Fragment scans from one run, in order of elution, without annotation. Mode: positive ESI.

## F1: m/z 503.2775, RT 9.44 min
VS (above 60% of base peak): 503.280
M (5-25%): 87.048, 107.085, 160.103, 175.130, 184.110, 205.115, 207.008, 223.175, 233.173, 284.158, 311.294, 367.257, 386.250, 389.260, 421.266, 454.417, 456.424, 459.265, 459.337, 501.307, 501.384, 501.528

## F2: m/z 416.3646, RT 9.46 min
VS (above 60% of base peak): 416.366
S (25-60%): 151.075
M (5-25%): 150.067, 152.080, 165.092, 177.091, 191.108, 192.111
W (below 5%): 76.038, 108.054, 119.084, 120.088, 123.081, 148.086, 149.099, 157.029, 159.083, 161.092, 162.066, 164.083, 171.114, 174.104, 178.096, 179.185, 189.125, 201.136, 205.125, 206.129, 219.125, 312.293, 314.268, 331.268, 359.267, 374.313, 398.268, 414.294

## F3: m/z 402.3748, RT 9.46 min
VS (above 60% of base peak): 402.376
M (5-25%): 90.065, 135.117, 149.115, 189.162, 250.258, 341.252, 365.264, 367.995, 384.320, 400.165, 400.236, 400.290, 400.395
W (below 5%): 163.150, 297.253, 298.181, 385.361

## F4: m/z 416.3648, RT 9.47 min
VS (above 60% of base peak): 416.366
S (25-60%): 151.075
M (5-25%): 119.084, 150.066, 191.107
W (below 5%): 84.088, 85.103, 109.105, 122.073, 135.083, 137.061, 152.081, 153.083, 175.075, 177.091, 178.096, 179.079, 205.126, 206.129, 219.143

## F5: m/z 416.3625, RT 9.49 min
VS (above 60% of base peak): 151.075, 416.365
M (5-25%): 150.069, 152.077, 177.092, 191.111
W (below 5%): 85.100, 97.031, 107.084, 108.059, 111.124, 122.069, 123.079, 135.082, 149.099, 164.078, 165.084, 175.106, 187.109, 205.125, 220.139, 273.218, 297.180, 397.344, 399.376, 413.373, 414.374

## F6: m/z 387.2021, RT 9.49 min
VS (above 60% of base peak): 387.200
S (25-60%): 109.066, 385.256, 385.345
M (5-25%): 95.084, 97.064, 97.098, 110.064, 123.079, 128.150, 163.083, 166.130, 175.158, 179.177, 195.066, 205.192, 261.249, 289.287, 325.242, 330.176, 339.348, 340.341, 341.194, 342.205, 367.339, 368.344, 385.297

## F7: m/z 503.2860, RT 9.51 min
VS (above 60% of base peak): 503.284
M (5-25%): 89.059, 116.081, 134.087, 136.075, 137.097, 150.123, 177.119, 183.022, 207.099, 303.182, 305.267, 396.147, 425.300, 457.297, 458.320, 473.421
W (below 5%): 254.055, 359.200, 457.261, 459.288

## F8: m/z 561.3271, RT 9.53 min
VS (above 60% of base peak): 124.088, 559.381, 561.328
S (25-60%): 282.278, 310.309
M (5-25%): 95.083, 97.104, 111.082, 113.054, 125.074, 133.078, 175.143, 175.855, 227.104, 228.126, 233.173, 261.213, 262.247, 269.175, 283.276, 292.237, 295.256, 299.313, 309.318, 327.337, 352.324, 487.330, 515.318, 541.424, 544.519, 545.534, 547.350, 558.291, 558.381, 559.279, 559.517

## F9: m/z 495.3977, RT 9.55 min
VS (above 60% of base peak): 98.984
S (25-60%): 435.361
M (5-25%): 87.045, 96.089, 100.983, 113.133, 116.989, 133.087, 171.016, 215.164, 227.197, 255.234, 260.013, 267.169, 268.177, 269.181, 269.300, 291.219, 297.149, 352.209, 378.046, 436.356, 493.198, 493.223, 493.298, 493.337
W (below 5%): 318.174

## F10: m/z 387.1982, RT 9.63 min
VS (above 60% of base peak): 387.198
S (25-60%): 385.262
M (5-25%): 91.054, 109.062, 170.161, 195.173, 313.325, 339.335, 341.205, 342.198, 365.716, 384.234, 385.163, 385.220
W (below 5%): 261.219, 281.141

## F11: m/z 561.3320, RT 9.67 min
VS (above 60% of base peak): 124.086, 559.383, 561.324
S (25-60%): 282.279
M (5-25%): 80.946, 125.088, 175.136, 281.297, 299.310, 310.275, 310.301, 311.305, 356.921, 398.242, 541.410, 557.575, 558.427, 559.273
W (below 5%): 99.084, 135.115, 157.099, 276.195, 302.919, 327.300, 327.333, 338.195, 400.228, 430.300, 434.741, 443.008, 458.262, 469.317, 500.484, 558.225, 558.561, 559.508

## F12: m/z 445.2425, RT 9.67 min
VS (above 60% of base peak): 445.239
S (25-60%): 443.331
M (5-25%): 79.056, 89.061, 175.099, 175.151, 197.118, 251.187, 263.157, 299.116, 330.045, 341.185, 382.274, 388.155, 399.166, 416.369, 429.081, 442.326, 442.367, 443.300

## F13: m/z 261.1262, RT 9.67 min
VS (above 60% of base peak): 149.084, 193.125

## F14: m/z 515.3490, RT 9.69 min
VS (above 60% of base peak): 515.351
M (5-25%): 80.050, 81.031, 87.054, 98.980, 177.113, 205.103, 223.134, 256.267, 283.259, 294.186, 322.226, 333.227, 341.278, 359.164, 370.227, 381.302, 452.381, 512.411, 512.505, 513.336, 513.432, 513.526
W (below 5%): 217.188, 344.976

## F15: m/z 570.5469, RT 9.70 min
VS (above 60% of base peak): 570.538
S (25-60%): 552.532
M (5-25%): 85.103, 87.043, 102.101, 111.116, 115.075, 147.118, 157.122, 169.954, 175.138, 177.109, 238.252, 239.255, 254.243, 266.278, 268.265, 283.279, 284.291, 285.224, 285.300, 296.253, 300.329, 311.311, 330.160, 400.266, 510.487, 521.307, 553.526, 553.563, 554.403, 554.451, 567.359, 567.576, 568.402, 568.584

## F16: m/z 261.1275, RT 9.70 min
VS (above 60% of base peak): 261.130
M (5-25%): 230.119
W (below 5%): 217.033

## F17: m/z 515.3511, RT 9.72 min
VS (above 60% of base peak): 190.905, 513.363, 513.504
S (25-60%): 176.962, 177.115, 246.984, 283.260, 285.299, 299.057, 339.304, 469.302, 476.414, 477.780, 495.402, 496.430, 512.403, 513.412

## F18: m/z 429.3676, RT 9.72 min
VS (above 60% of base peak): 429.373
S (25-60%): 165.094, 427.303
M (5-25%): 83.086, 90.977, 95.084, 98.988, 111.106, 121.103, 135.085, 164.106, 167.070, 175.078, 175.110, 177.091, 177.133, 191.109, 193.124, 205.123, 210.135, 218.015, 219.135, 245.155, 260.986, 273.213, 275.196, 289.211, 303.231, 401.062, 411.366, 415.349, 427.189
W (below 5%): 85.096, 136.084, 311.294, 317.247

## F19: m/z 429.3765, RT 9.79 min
VS (above 60% of base peak): 165.091, 427.303, 429.372
M (5-25%): 83.088, 95.048, 123.077, 127.147, 136.084, 137.099, 137.131, 145.097, 149.088, 161.097, 163.110, 164.083, 176.085, 177.093, 186.099, 187.120, 191.100, 196.178, 205.122, 206.114, 208.062, 215.143, 218.126, 248.038, 248.168, 275.199, 299.229, 331.299, 407.981, 411.356, 427.100, 427.260, 427.400

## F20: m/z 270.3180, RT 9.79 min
VS (above 60% of base peak): 270.316
W (below 5%): 124.086, 172.090, 183.171, 189.112

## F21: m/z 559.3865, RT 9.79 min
VS (above 60% of base peak): 559.383
S (25-60%): 124.085
M (5-25%): 84.041, 87.042, 88.047, 112.055, 125.082, 151.100, 175.133, 188.103, 220.910, 249.218, 282.282, 292.145, 318.305, 319.211, 344.268, 377.347, 392.858, 399.237, 411.266, 430.351, 457.270, 458.265, 469.322, 511.404, 512.346, 515.326, 516.317, 521.281, 554.258, 556.399, 556.485, 557.254, 557.359, 557.462

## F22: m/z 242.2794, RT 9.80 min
VS (above 60% of base peak): 85.101

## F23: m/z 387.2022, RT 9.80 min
VS (above 60% of base peak): 387.198
M (5-25%): 341.189, 385.256
W (below 5%): 299.147, 309.156, 339.340, 340.353, 342.195, 385.198, 385.688

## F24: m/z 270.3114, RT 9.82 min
VS (above 60% of base peak): 270.315
M (5-25%): 139.115
W (below 5%): 171.074

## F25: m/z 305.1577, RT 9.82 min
VS (above 60% of base peak): 305.158
M (5-25%): 89.059, 157.072, 199.167, 289.140, 303.108, 303.143, 303.263

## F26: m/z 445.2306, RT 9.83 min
VS (above 60% of base peak): 399.239, 443.322
S (25-60%): 119.094, 175.132, 195.110, 211.135, 341.194
M (5-25%): 443.103

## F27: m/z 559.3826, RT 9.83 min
VS (above 60% of base peak): 124.087, 559.379
M (5-25%): 87.044, 125.091, 128.068, 144.075, 204.124, 215.166, 242.240, 311.306, 344.090, 367.359, 457.285, 473.273, 504.281, 515.278, 515.326, 521.505, 536.355, 557.380
W (below 5%): 335.246, 435.340, 541.396, 542.961, 556.528, 557.557

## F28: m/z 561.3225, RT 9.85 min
VS (above 60% of base peak): 559.383, 561.328
M (5-25%): 124.087, 282.276, 310.312, 311.298, 408.301, 515.320, 516.310, 516.353, 559.294, 559.501
W (below 5%): 98.982, 116.993, 158.993, 202.160, 283.265, 299.298, 327.332, 357.146, 435.360, 436.380, 457.281, 497.369, 531.698, 543.712, 544.452, 555.586, 559.050, 559.118, 559.204

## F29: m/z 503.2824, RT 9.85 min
VS (above 60% of base peak): 503.284
M (5-25%): 169.119, 211.828, 229.157, 457.229, 501.322
W (below 5%): 132.100, 151.042, 341.181, 399.234, 415.211, 458.294, 491.220

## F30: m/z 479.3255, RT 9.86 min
VS (above 60% of base peak): 98.983
M (5-25%): 203.127, 208.091, 267.176, 268.179, 311.136, 353.265, 435.365, 436.372, 477.306
W (below 5%): 99.043, 117.070, 175.064, 224.113, 256.262, 267.140, 282.074, 285.185, 312.303, 336.758, 363.179, 398.302, 399.232, 422.198, 459.251, 471.216, 476.297, 477.187

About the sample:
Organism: Homo sapiens
Acquired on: maXis impact HD
Study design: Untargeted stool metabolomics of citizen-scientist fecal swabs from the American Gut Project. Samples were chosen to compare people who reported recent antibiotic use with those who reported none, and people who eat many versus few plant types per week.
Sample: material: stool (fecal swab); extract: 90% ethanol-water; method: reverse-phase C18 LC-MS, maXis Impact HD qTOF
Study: American Gut Phase 1 - Metabolomics
